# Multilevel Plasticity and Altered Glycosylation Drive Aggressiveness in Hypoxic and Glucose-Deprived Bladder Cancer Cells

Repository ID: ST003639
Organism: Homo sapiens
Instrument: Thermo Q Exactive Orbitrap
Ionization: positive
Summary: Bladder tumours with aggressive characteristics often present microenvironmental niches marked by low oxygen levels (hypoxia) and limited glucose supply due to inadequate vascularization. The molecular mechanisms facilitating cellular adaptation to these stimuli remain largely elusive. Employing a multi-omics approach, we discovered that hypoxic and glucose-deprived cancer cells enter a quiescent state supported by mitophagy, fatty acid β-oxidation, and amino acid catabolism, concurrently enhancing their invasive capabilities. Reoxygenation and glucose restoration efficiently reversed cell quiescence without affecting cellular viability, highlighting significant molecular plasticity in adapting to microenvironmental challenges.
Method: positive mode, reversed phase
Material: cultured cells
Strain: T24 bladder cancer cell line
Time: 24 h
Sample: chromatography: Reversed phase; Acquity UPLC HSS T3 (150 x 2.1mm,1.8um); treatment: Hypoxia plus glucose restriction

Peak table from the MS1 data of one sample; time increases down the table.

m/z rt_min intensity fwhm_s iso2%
123.0554 6.77 6.9e4 41 -
109.0111 6.77 6.8e4 156 -
206.1176 6.77 5.2e4 31 -
165.0675 6.77 5.1e4 17 -
149.9528 6.79 5.5e4 21 -
185.1148 6.79 5.0e4 13 -
356.3521 6.81 2.3e5 15 -
328.3208 6.81 6.9e4 8 -
141.9647 6.81 5.5e4 39 -
175.1119 6.81 5.0e4 12 -
136.0307 6.81 4.8e4 8 -
258.8969 6.81 4.6e4 12 -
289.9268 6.81 4.5e4 21 -
311.9459 6.83 2.6e5 176 -
129.1275 6.83 7.1e4 46 -
400.3781 6.83 6.3e4 13 -
412.3419 6.85 1.7e5 9 -
100.0148 6.85 5.5e4 44 -
71.9526 6.85 5.4e4 6 -
128.1435 6.85 5.0e4 13 -
213.9829 6.85 4.9e4 9 -
263.1675 6.88 1.2e5 8 -
295.9684 6.88 8.1e4 175 -
123.0489 6.88 6.0e4 26 -
166.0645 6.88 5.7e4 62 -
321.8987 6.88 5.3e4 13 -
103.9560 6.88 5.3e4 14 -
129.0534 6.88 4.4e4 13 -
104.0307 6.90 2.2e5 179 -
474.3576 6.90 1.5e5 8 -
113.9701 6.90 7.0e4 17 -
357.3554 6.90 6.8e4 10 -
205.1588 6.90 6.5e4 49 -
149.1325 6.92 7.4e4 151 -
159.1169 6.92 6.0e4 18 -
257.0994 6.94 9.9e4 21 -
537.1657 6.94 8.5e4 286 -
266.6392 6.94 7.4e4 6 -
302.9138 6.94 6.4e4 15 -
127.9825 6.94 6.4e4 48 -
313.9609 6.94 6.1e4 10 -
498.4597 6.94 6.0e4 74 -
494.3238 6.96 1.4e5 10 -
191.1794 6.96 1.3e5 10 -
219.1128 6.96 1.1e5 12 -
244.2271 6.96 7.8e4 8 -
417.8462 6.96 6.7e4 24 -
177.0911 6.96 5.2e4 18 -
141.1273 6.96 4.4e4 17 -
117.9598 6.98 1.0e5 296 -
394.2418 6.98 6.4e4 22 -
151.1481 6.98 6.0e4 5 -
260.9243 6.98 6.0e4 30 -
124.0760 6.98 5.7e4 37 -
136.0837 7.01 5.4e4 18 -
254.2114 7.01 5.3e4 8 -
90.0920 7.03 8.6e4 192 -
401.8741 7.03 7.6e4 37 -
81.0536 7.03 5.0e4 12 -
432.2379 7.05 2.7e5 9 -
113.9668 7.05 1.8e5 9 -
247.5961 7.05 1.4e5 9 -
450.3577 7.05 1.3e5 9 -
281.1382 7.05 8.3e4 5 -
514.4830 7.05 7.5e4 18 -
514.3159 7.05 6.4e4 6 -
229.8929 7.05 5.2e4 28 -
112.9562 7.05 4.6e4 8 -
71.9527 7.05 4.2e4 14 -
227.0828 7.07 7.5e4 9 -
125.9911 7.07 5.5e4 23 -
110.1049 7.07 5.3e4 13 -
137.9984 7.09 2.5e5 179 -
231.1591 7.09 8.3e4 9 -
108.0448 7.09 6.1e4 140 -
143.0491 7.11 7.0e4 39 -
103.9560 7.11 4.4e4 5 -
110.0513 7.11 4.4e4 12 -
149.9529 7.13 5.2e4 16 -
211.1694 7.13 4.6e4 9 -
140.0213 7.16 9.3e4 180 -
116.0531 7.16 6.7e4 14 -
143.0108 7.16 6.1e4 76 -
130.4920 7.16 5.1e4 16 -
315.1221 7.18 2.4e5 8 -
332.1490 7.18 1.2e5 8 -
321.1305 7.18 1.1e5 8 -
105.0339 7.18 8.1e4 48 -
272.9342 7.18 6.1e4 39 -
89.0604 7.18 5.4e4 13 -
192.9763 7.18 5.2e4 33 -
118.1059 7.18 5.1e4 9 -
115.9644 7.20 2.2e5 108 -
353.0782 7.20 1.2e5 6 -
164.1264 7.20 7.8e4 183 -
213.1849 7.20 6.2e4 44 -
273.9551 7.20 4.3e4 10 -
124.0439 7.22 1.6e5 350 -
136.0645 7.22 1.6e5 32 -
393.7403 7.22 1.2e5 112 -
221.1900 7.22 6.4e4 64 -
281.1650 7.22 6.0e4 114 -
506.4721 7.22 5.0e4 10 -
180.0444 7.24 7.1e4 136 -
280.9930 7.26 1.5e5 119 -
198.9784 7.26 1.3e5 364 -
99.5128 7.26 1.2e5 168 -
102.0395 7.26 7.7e4 14 -
154.9787 7.26 6.9e4 33 -
102.0308 7.26 5.9e4 73 -
168.0102 7.26 5.3e4 36 -
100.5105 7.26 5.0e4 16 -
136.0162 7.29 1.8e5 71 -
331.2476 7.29 1.1e5 6 -
371.2404 7.29 1.1e5 6 -
179.1179 7.29 9.2e4 401 -
155.0016 7.29 7.5e4 25 -
192.0619 7.29 5.8e4 95 -
123.0554 7.29 4.9e4 8 -
208.0394 7.31 2.1e5 189 -
254.2113 7.31 1.3e5 9 -
127.0755 7.31 1.1e5 48 -
526.2928 7.31 1.1e5 5 -
275.1406 7.31 8.5e4 9 -
159.1168 7.31 6.2e4 14 -
174.1145 7.31 5.6e4 34 -
114.0979 7.31 5.1e4 49 -
174.1355 7.31 4.1e4 10 -
161.1325 7.33 2.2e5 40 -
178.1590 7.33 9.2e4 16 -
142.9614 7.33 5.7e4 12 -
145.1011 7.33 5.4e4 6 -
235.2054 7.33 4.9e4 16 -
354.2847 7.35 1.8e5 8 -
136.0259 7.35 1.8e5 23 -
502.2925 7.35 1.4e5 6 -
123.0442 7.37 1.0e5 93 -
295.1519 7.37 9.9e4 8 -
136.0044 7.37 7.5e4 8 -
331.0020 7.37 6.7e4 101 -
90.5076 7.37 4.3e4 13 -
293.1533 7.39 2.6e5 8 -
273.1694 7.39 2.4e5 8 -
223.0636 7.39 1.9e5 7 -
308.1287 7.39 1.3e5 8 -
98.5157 7.39 1.1e5 161 -
252.1269 7.39 1.0e5 7 -
407.7559 7.39 1.0e5 109 -
250.1292 7.39 9.9e4 8 -
113.9705 7.39 9.0e4 26 -
102.0401 7.39 8.5e4 41 -
297.0820 7.39 8.4e4 5 -
125.9941 7.39 7.7e4 22 -
298.3466 7.39 7.0e4 7 -
277.1758 7.39 6.6e4 5 -
84.0859 7.39 5.5e4 16 -
90.5314 7.39 5.0e4 14 -
110.0272 7.39 4.8e4 16 -
129.1275 7.39 4.7e4 12 -
136.0311 7.42 2.3e5 19 -
135.9794 7.42 1.6e5 39 -
544.3395 7.42 9.6e4 5 -
514.4827 7.42 6.5e4 10 -
171.1019 7.42 5.6e4 10 -
149.0339 7.42 5.4e4 38 -
167.0254 7.42 5.2e4 25 -
81.0535 7.42 4.8e4 16 -
156.9840 7.44 1.3e5 263 -
197.1537 7.44 9.6e4 142 -
446.4201 7.44 9.2e4 5 -
125.9783 7.44 9.0e4 52 -
84.0771 7.44 6.7e4 30 -
114.0850 7.44 6.0e4 79 -
378.2646 7.44 5.1e4 16 -
179.1431 7.44 4.4e4 5 -
466.3291 7.46 1.1e5 10 -
123.0488 7.46 8.7e4 23 -
284.2217 7.46 7.1e4 5 -
158.9861 7.48 1.0e5 233 -
195.0199 7.48 8.0e4 147 -
197.1174 7.48 6.8e4 5 -
216.1747 7.48 6.8e4 112 -
109.0765 7.48 6.6e4 157 -
277.2373 7.50 2.7e5 8 -
112.0183 7.50 2.2e5 173 -
294.2638 7.50 1.9e5 8 -
314.3416 7.50 8.3e4 5 -
452.3732 7.50 7.5e4 7 -
141.9833 7.52 1.8e5 237 -
238.9430 7.52 1.0e5 140 -
126.0242 7.52 5.6e4 42 -
90.5216 7.52 5.4e4 25 -
125.9911 7.52 5.3e4 20 -
177.0911 7.52 5.1e4 39 -
91.0548 7.52 4.9e4 30 -
413.2662 7.52 4.8e4 34 -
136.0128 7.55 2.5e5 35 -
437.1932 7.55 2.1e5 9 -
453.1672 7.55 1.3e5 7 -
400.2714 7.55 1.3e5 63 -
